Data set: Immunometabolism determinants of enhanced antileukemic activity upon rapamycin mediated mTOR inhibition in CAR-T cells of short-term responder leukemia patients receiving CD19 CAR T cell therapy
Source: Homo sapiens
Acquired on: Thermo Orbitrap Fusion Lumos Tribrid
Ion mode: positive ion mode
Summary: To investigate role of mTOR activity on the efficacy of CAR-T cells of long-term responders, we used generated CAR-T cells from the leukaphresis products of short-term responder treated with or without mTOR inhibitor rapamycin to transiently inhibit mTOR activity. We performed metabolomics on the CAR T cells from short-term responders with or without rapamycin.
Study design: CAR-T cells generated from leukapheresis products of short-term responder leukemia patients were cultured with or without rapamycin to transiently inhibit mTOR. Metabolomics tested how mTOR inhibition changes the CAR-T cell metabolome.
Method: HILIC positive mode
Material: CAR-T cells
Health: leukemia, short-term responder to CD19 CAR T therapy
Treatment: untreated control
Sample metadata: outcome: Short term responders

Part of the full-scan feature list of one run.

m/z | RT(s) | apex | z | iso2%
382.8655 | 746 | 1.2e5 | - | -
381.9611 | 747 | 5.4e5 | - | -
479.9377 | 747 | 2.2e5 | - | -
323.9391 | 747 | 1.6e5 | - | -
399.9339 | 747 | 1.3e5 | - | -
387.9781 | 747 | 1.3e5 | - | -
130.1591 | 748 | 3.5e5 | - | -
428.0173 | 748 | 1.5e5 | - | -
118.1227 | 749 | 1.2e6 | - | -
146.9804 | 749 | 1.2e6 | 1 | -
416.8606 | 751 | 6.4e5 | - | -
98.9842 | 751 | 6.3e5 | - | -
336.8942 | 751 | 3.5e5 | - | -
386.9492 | 751 | 2.5e5 | - | -
120.9661 | 751 | 2.3e5 | - | -
460.8242 | 751 | 2.2e5 | - | -
196.9611 | 751 | 1.8e5 | - | -
134.0447 | 751 | 2.8e5 | - | -
414.8843 | 751 | 2.5e5 | - | -
438.8423 | 752 | 6.5e5 | 1 | -
364.9672 | 752 | 1.9e5 | - | -
522.8451 | 752 | 1.5e5 | - | -
295.9030 | 752 | 1.3e5 | - | -
420.8975 | 752 | 1.2e5 | - | -
332.8850 | 752 | 5.9e5 | - | -
358.8761 | 752 | 4.3e5 | - | -
293.9077 | 752 | 3.1e5 | - | -
448.8345 | 752 | 2.5e5 | - | -
350.8576 | 752 | 2.3e5 | - | -
528.8384 | 752 | 1.7e5 | - | -
293.0983 | 753 | 6.0e5 | 1 | -
373.9114 | 753 | 2.1e5 | - | -
276.1190 | 753 | 1.5e5 | - | -
338.9018 | 753 | 1.3e5 | - | -
355.0114 | 753 | 1.3e5 | - | -
470.8163 | 753 | 1.2e5 | - | -
442.8794 | 753 | 1.2e5 | - | -
142.9481 | 753 | 9.5e5 | - | -
430.8618 | 753 | 8.9e5 | - | -
324.9282 | 753 | 6.1e5 | - | -
219.0977 | 753 | 2.1e5 | - | -
422.9051 | 753 | 1.8e5 | - | -
391.8842 | 753 | 1.8e5 | - | -
350.8955 | 753 | 1.6e5 | - | -
238.9526 | 753 | 1.6e5 | - | -
222.9799 | 753 | 1.2e5 | - | -
380.8580 | 754 | 2.4e5 | - | -
452.8436 | 755 | 3.1e5 | - | -
306.0756 | 755 | 2.3e5 | - | -
102.1277 | 755 | 6.2e5 | - | -
124.0869 | 755 | 4.2e5 | - | -
156.0268 | 755 | 1.6e5 | - | -
88.0393 | 755 | 1.4e5 | - | -
134.0448 | 756 | 1.2e6 | 1 | -
240.9251 | 756 | 2.8e5 | - | -
81.0447 | 757 | 4.0e5 | - | -
324.0592 | 758 | 1.3e6 | 1 | -
346.0411 | 758 | 4.1e5 | 1 | -
130.1590 | 758 | 3.2e5 | - | -
112.0505 | 758 | 3.4e5 | - | -
322.0704 | 758 | 1.3e5 | - | -
152.0567 | 759 | 3.5e5 | - | -
386.0472 | 759 | 7.3e5 | 1 | -
346.9100 | 761 | 1.4e5 | - | -
336.1404 | 761 | 1.3e5 | - | -
274.1036 | 761 | 1.9e5 | - | -
582.0607 | 762 | 3.8e5 | 1 | -
298.1012 | 762 | 1.2e5 | - | -
104.9923 | 763 | 5.1e5 | - | -
276.1191 | 763 | 4.6e5 | 1 | -
275.9346 | 764 | 8.8e5 | - | -
262.9070 | 764 | 4.3e5 | - | -
124.0869 | 764 | 4.1e5 | - | -
354.8669 | 764 | 3.5e5 | - | -
335.0739 | 765 | 7.6e5 | 1 | -
630.0707 | 765 | 3.5e5 | 1 | -
357.0558 | 765 | 2.5e5 | - | -
186.0762 | 765 | 1.8e5 | - | -
96.0444 | 765 | 1.6e5 | - | -
292.1142 | 765 | 1.5e5 | - | -
652.0530 | 765 | 1.3e5 | - | -
608.0890 | 766 | 8.1e5 | 1 | -
102.1277 | 766 | 5.9e5 | - | -
130.0974 | 766 | 4.5e5 | - | -
204.0867 | 766 | 2.7e5 | - | -
138.0550 | 766 | 2.3e5 | - | -
426.9914 | 766 | 1.9e5 | - | -
489.1146 | 767 | 1.4e5 | - | -
124.0869 | 768 | 4.1e5 | 1 | -
81.0447 | 768 | 3.8e5 | - | -
273.0372 | 768 | 2.6e5 | - | -
293.9454 | 768 | 1.3e5 | - | -
447.0677 | 768 | 6.1e5 | 1 | -
346.0412 | 768 | 2.8e5 | - | -
295.0781 | 768 | 1.8e5 | - | -
313.0297 | 768 | 1.2e5 | - | -
197.1010 | 769 | 3.4e5 | - | -
127.0978 | 770 | 2.6e5 | - | -
130.0975 | 770 | 1.3e6 | 1 | -
124.0869 | 770 | 3.8e5 | - | -
322.0705 | 771 | 9.8e5 | 1 | -
339.0969 | 771 | 3.4e5 | - | -
283.0191 | 771 | 2.5e5 | - | -
181.0327 | 771 | 1.3e5 | - | -
104.9923 | 771 | 4.9e5 | - | -
361.0789 | 771 | 3.7e5 | - | -
147.1129 | 772 | 5.1e5 | 1 | -
130.0863 | 772 | 2.4e5 | - | -
84.0808 | 772 | 1.6e5 | - | -
102.1277 | 773 | 6.0e5 | - | -
142.9386 | 774 | 5.3e5 | - | -
584.0886 | 774 | 5.2e5 | 1 | -
277.1032 | 774 | 2.7e5 | - | -
218.9748 | 774 | 2.5e5 | - | -
275.9252 | 774 | 2.5e5 | - | -
130.0863 | 774 | 2.3e5 | - | -
262.8880 | 774 | 2.1e5 | - | -
422.0361 | 774 | 1.9e5 | - | -
120.9661 | 774 | 1.7e5 | - | -
133.0972 | 774 | 1.3e5 | - | -
332.8752 | 774 | 1.3e5 | - | -
278.9099 | 774 | 1.2e5 | - | -
97.0284 | 774 | 1.2e5 | - | -
589.0440 | 774 | 3.8e5 | 1 | -
130.1591 | 774 | 3.2e5 | - | -
426.9913 | 774 | 2.8e5 | - | -
262.8976 | 774 | 1.6e5 | - | -
373.9017 | 775 | 1.6e5 | - | -
116.0706 | 775 | 1.6e5 | - | -
354.8570 | 775 | 1.2e5 | - | -
156.0421 | 776 | 3.5e5 | - | -
400.0398 | 776 | 1.2e5 | - | -
356.0758 | 777 | 1.2e6 | 1 | 5
378.0577 | 777 | 3.4e5 | - | -
212.0431 | 778 | 2.1e5 | - | -
240.9251 | 778 | 1.4e5 | - | -
104.9923 | 778 | 5.4e5 | - | -
142.0264 | 778 | 2.6e5 | - | -
236.9571 | 779 | 3.7e5 | - | -
430.8617 | 779 | 2.8e5 | - | -
340.0809 | 780 | 7.5e5 | 1 | 4
362.0629 | 780 | 2.6e5 | 1 | -
118.1227 | 782 | 7.5e5 | - | -
142.0264 | 782 | 2.6e5 | - | -
170.0577 | 783 | 2.0e5 | - | -
154.9774 | 784 | 5.2e5 | - | -
81.0447 | 784 | 3.3e5 | - | -
156.0768 | 786 | 4.6e5 | - | -
241.0313 | 787 | 4.0e5 | 1 | -
164.9300 | 787 | 1.2e5 | - | -
124.0869 | 787 | 3.4e5 | - | -
106.0863 | 788 | 6.2e5 | - | -
262.9070 | 788 | 3.9e5 | - | -
452.8434 | 788 | 1.8e5 | - | -
104.9923 | 788 | 5.9e5 | - | -
428.0367 | 788 | 1.3e5 | - | -
97.9913 | 789 | 2.7e5 | - | -
376.8487 | 790 | 1.4e5 | - | -
125.1074 | 790 | 6.5e5 | - | -
196.0040 | 790 | 4.1e5 | - | -
354.8669 | 790 | 3.4e5 | - | -
210.9931 | 790 | 2.4e5 | - | -
218.9844 | 791 | 1.1e6 | - | -
83.0604 | 791 | 9.9e5 | - | -
252.0198 | 791 | 4.7e5 | - | -
74.0964 | 792 | 1.1e6 | - | -
222.0055 | 793 | 1.2e5 | - | -
427.0950 | 793 | 3.4e5 | 1 | -
228.0198 | 793 | 3.2e5 | 1 | -
297.9168 | 793 | 1.6e5 | - | -
229.0039 | 793 | 1.5e5 | - | -
335.9469 | 793 | 1.2e5 | - | -
206.0553 | 794 | 9.4e5 | - | -
104.9923 | 794 | 5.6e5 | - | -
304.0324 | 794 | 1.7e5 | - | -
124.0870 | 797 | 3.5e5 | - | -
326.0142 | 798 | 1.9e5 | - | -
130.1590 | 799 | 3.3e5 | - | -
152.0473 | 799 | 2.8e5 | - | -
256.8900 | 799 | 2.4e5 | - | -
118.0863 | 799 | 2.2e5 | - | -
195.9683 | 799 | 1.8e5 | - | -
185.0767 | 799 | 5.0e5 | - | -
177.9577 | 799 | 3.4e5 | - | -
97.9913 | 799 | 3.3e5 | - | -
98.9752 | 799 | 2.5e5 | - | -
104.9923 | 800 | 5.6e5 | - | -
282.0415 | 800 | 1.8e5 | - | -
120.1019 | 802 | 2.6e5 | - | -
74.0964 | 803 | 1.1e6 | - | -
124.0869 | 803 | 3.3e5 | - | -
125.1073 | 803 | 5.6e5 | - | -
102.1277 | 803 | 5.2e5 | - | -
102.0914 | 803 | 3.0e5 | - | -
414.8842 | 804 | 1.3e5 | - | -
125.1073 | 806 | 5.7e5 | - | -
144.0325 | 806 | 1.9e5 | - | -
300.9846 | 806 | 1.2e5 | - | -
74.0964 | 807 | 1.1e6 | - | -
203.0067 | 807 | 5.3e5 | 1 | 23
166.0546 | 807 | 2.8e5 | - | -
240.0120 | 807 | 2.0e5 | - | -
357.9342 | 807 | 1.4e5 | - | -
379.9160 | 807 | 1.2e5 | - | -
106.0862 | 808 | 5.3e5 | - | -
243.9834 | 808 | 2.6e5 | 1 | -
123.0404 | 808 | 1.6e5 | - | -
266.0639 | 808 | 1.2e5 | - | -
124.0243 | 808 | 1.4e6 | 1 | -
223.9990 | 808 | 1.5e5 | - | -
118.1226 | 809 | 5.9e5 | - | -
202.0561 | 809 | 4.3e5 | - | -
281.9391 | 809 | 1.9e5 | 1 | -
143.0357 | 809 | 1.9e5 | - | -
284.0467 | 809 | 1.7e5 | - | -
322.9904 | 809 | 1.5e5 | - | -
167.0551 | 809 | 1.2e5 | - | -
183.0616 | 809 | 5.6e5 | - | -
102.0914 | 809 | 2.7e5 | - | -
266.0361 | 809 | 2.0e5 | - | -
277.9677 | 809 | 1.4e5 | - | -
222.0014 | 810 | 1.0e6 | 1 | -
102.1277 | 810 | 5.4e5 | - | -
259.9574 | 810 | 3.7e5 | 1 | 18
300.0244 | 810 | 1.7e5 | - | -
138.0275 | 810 | 1.7e5 | - | -
275.0250 | 810 | 1.2e5 | - | -
282.0137 | 810 | 6.6e5 | 1 | -
267.0478 | 810 | 3.8e5 | - | -
319.9694 | 810 | 2.5e5 | - | -
299.9864 | 810 | 1.9e5 | - | -
269.0454 | 810 | 1.3e5 | - | -
74.0964 | 811 | 1.1e6 | - | -
126.0219 | 811 | 2.1e5 | - | -
167.0484 | 812 | 1.2e6 | - | -
166.0517 | 812 | 9.3e5 | - | -
104.9923 | 812 | 5.3e5 | - | -
307.0628 | 812 | 1.7e5 | - | -
106.0862 | 812 | 5.8e5 | - | -
247.0042 | 812 | 2.3e5 | - | -
118.1226 | 814 | 5.9e5 | - | -
98.9752 | 814 | 2.7e5 | - | -
74.0964 | 816 | 1.0e6 | - | -
106.0862 | 816 | 5.8e5 | - | -
102.1277 | 817 | 4.8e5 | - | -
106.0862 | 819 | 5.8e5 | - | -
74.0964 | 820 | 9.9e5 | - | -
104.9923 | 820 | 5.2e5 | - | -
124.0870 | 820 | 3.4e5 | - | -
97.9913 | 821 | 4.0e5 | - | -
102.1277 | 823 | 4.9e5 | - | -
125.1074 | 826 | 5.2e5 | - | -
118.1227 | 827 | 5.3e5 | - | -
291.9073 | 827 | 3.3e5 | - | -
130.1591 | 827 | 3.2e5 | - | -
106.0863 | 827 | 5.1e5 | - | -
104.9923 | 827 | 4.9e5 | - | -
156.9777 | 827 | 1.8e5 | - | -
253.9513 | 828 | 2.9e5 | - | -
198.0042 | 829 | 2.0e5 | - | -
313.8892 | 829 | 1.2e5 | - | -
106.0862 | 830 | 5.6e5 | - | -
193.9301 | 830 | 2.8e5 | - | -
234.9069 | 830 | 2.2e5 | - | -
83.0604 | 830 | 9.2e5 | - | -
125.1073 | 830 | 4.5e5 | - | -
97.9913 | 832 | 4.6e5 | - | -
154.9903 | 832 | 1.5e5 | - | -
102.1277 | 833 | 5.0e5 | - | -
234.9568 | 833 | 3.2e5 | - | -
125.1073 | 833 | 5.3e5 | - | -
218.9344 | 834 | 3.3e5 | - | -
158.9964 | 834 | 1.9e5 | - | -
139.0179 | 835 | 2.8e5 | - | -
256.9646 | 835 | 2.2e5 | - | -
248.1063 | 835 | 1.9e5 | - | -
237.9789 | 836 | 6.2e5 | - | -
97.9913 | 836 | 5.1e5 | - | -
335.9468 | 836 | 2.5e5 | - | -
315.9641 | 836 | 2.3e5 | - | -
351.9193 | 836 | 2.2e5 | - | -
180.9786 | 836 | 1.2e6 | 1 | -
182.0319 | 837 | 5.4e5 | - | -
218.0338 | 837 | 2.2e5 | - | -
185.0214 | 837 | 2.0e5 | - | -
102.1277 | 838 | 4.4e5 | - | -
98.9752 | 838 | 4.4e5 | - | -
338.9676 | 838 | 3.1e5 | - | -
124.0868 | 838 | 2.6e5 | - | -
143.9948 | 838 | 2.3e5 | - | -
297.9913 | 839 | 8.5e5 | - | -
106.0862 | 839 | 5.6e5 | - | -
97.9913 | 839 | 5.1e5 | - | -
118.1226 | 839 | 4.8e5 | - | -
141.0052 | 839 | 3.9e5 | 1 | -
112.9784 | 839 | 2.3e5 | - | -
198.9894 | 839 | 2.0e5 | - | -
316.0019 | 839 | 1.3e5 | - | -
154.0050 | 839 | 3.3e5 | - | -
313.9638 | 840 | 5.1e5 | - | -
199.0390 | 840 | 4.2e5 | - | -
195.0056 | 840 | 2.2e5 | - | -
125.1073 | 841 | 4.7e5 | - | -
259.9605 | 841 | 1.2e5 | - | -
74.0964 | 842 | 9.1e5 | - | -
130.1590 | 842 | 3.2e5 | 1 | -
125.1073 | 845 | 4.9e5 | - | -
97.9913 | 845 | 4.8e5 | - | -
113.9637 | 845 | 1.8e5 | - | -
111.9844 | 845 | 1.7e5 | - | -
74.0964 | 846 | 8.9e5 | - | -
139.0179 | 846 | 2.6e5 | - | -
125.1073 | 847 | 4.5e5 | - | -
97.9913 | 848 | 4.5e5 | - | -
173.9849 | 848 | 6.0e5 | - | -
106.0862 | 848 | 5.4e5 | - | -
102.1277 | 848 | 4.4e5 | - | -
153.9790 | 848 | 3.1e5 | - | -
354.9401 | 848 | 2.1e5 | - | -
272.9370 | 848 | 1.6e5 | - | -
125.1073 | 850 | 4.8e5 | - | -
104.9923 | 850 | 4.6e5 | - | -
124.0869 | 851 | 2.6e5 | - | -
215.0114 | 852 | 1.6e5 | - | -
102.1277 | 852 | 4.5e5 | - | -
125.1073 | 853 | 5.0e5 | - | -
106.0863 | 853 | 5.0e5 | - | -
124.0869 | 854 | 2.3e5 | - | -
97.9913 | 858 | 4.3e5 | - | -
102.1277 | 858 | 4.8e5 | - | -
104.9923 | 860 | 4.7e5 | - | -
165.9653 | 862 | 2.8e5 | - | -
163.9685 | 863 | 5.2e5 | - | -
97.9913 | 863 | 4.6e5 | - | -
124.0869 | 863 | 2.5e5 | - | -
106.0863 | 864 | 5.0e5 | - | -
206.9919 | 864 | 2.2e5 | 1 | 62
125.1073 | 864 | 5.0e5 | - | -
142.9481 | 866 | 2.8e5 | - | -
139.9880 | 867 | 5.6e5 | - | -
125.1073 | 867 | 5.2e5 | - | -
124.0869 | 867 | 2.6e5 | - | -
74.0964 | 868 | 8.8e5 | - | -
106.0862 | 868 | 5.1e5 | - | -
102.1277 | 868 | 4.7e5 | - | -
167.9641 | 868 | 1.9e5 | - | -
280.9543 | 868 | 1.6e5 | - | -
268.9986 | 868 | 1.8e5 | - | -
124.0870 | 869 | 2.6e5 | - | -
106.0863 | 870 | 5.3e5 | - | -
204.9949 | 870 | 3.6e5 | - | -
104.9923 | 870 | 5.7e5 | - | -
196.9509 | 870 | 4.9e5 | - | -
327.0083 | 873 | 2.1e5 | - | -
106.0863 | 874 | 5.4e5 | - | -
104.9923 | 874 | 5.8e5 | - | -
102.1277 | 875 | 5.2e5 | - | -
178.1228 | 875 | 2.0e5 | - | -
130.1590 | 877 | 3.6e5 | - | -
124.0869 | 877 | 2.6e5 | - | -
309.9923 | 877 | 1.2e5 | - | -
199.9990 | 878 | 2.5e5 | - | -
196.1262 | 878 | 1.3e5 | - | -
97.9913 | 879 | 4.4e5 | - | -
278.9542 | 879 | 2.2e5 | - | -
106.0862 | 879 | 5.2e5 | - | -
179.0354 | 880 | 9.8e5 | - | -
186.9953 | 880 | 1.9e5 | - | -
259.9606 | 880 | 1.4e5 | - | -
195.1228 | 881 | 1.2e6 | - | -
102.1277 | 881 | 4.6e5 | - | -
173.0785 | 881 | 3.0e5 | - | -
124.0869 | 881 | 2.8e5 | - | -
168.1230 | 881 | 2.3e5 | - | -
239.1491 | 881 | 1.9e5 | - | -
223.1178 | 881 | 1.8e5 | - | -
74.0964 | 881 | 1.1e6 | - | -
151.0965 | 881 | 8.7e5 | - | -
242.9827 | 883 | 1.3e5 | - | -
125.1073 | 884 | 6.6e5 | - | -
262.9816 | 884 | 4.9e5 | - | -
181.0329 | 886 | 3.8e5 | - | -
139.0179 | 886 | 2.7e5 | - | -
305.9672 | 886 | 1.5e5 | - | -
228.1960 | 887 | 2.5e5 | - | -
149.0598 | 887 | 1.5e5 | - | -
102.1277 | 888 | 4.5e5 | - | -
288.2536 | 888 | 3.4e5 | - | -
97.9913 | 889 | 4.4e5 | - | -
158.9725 | 889 | 1.4e5 | - | -
106.0862 | 893 | 5.0e5 | - | -
130.1590 | 893 | 4.1e5 | - | -
98.9752 | 893 | 3.5e5 | - | -
89.0597 | 894 | 1.6e5 | - | -
125.1073 | 895 | 6.8e5 | - | -
187.2251 | 895 | 2.6e5 | - | -
240.1444 | 895 | 1.8e5 | - | -
311.1856 | 895 | 1.3e5 | - | -
355.0701 | 895 | 1.2e5 | 1 | -
102.1277 | 895 | 4.8e5 | - | -
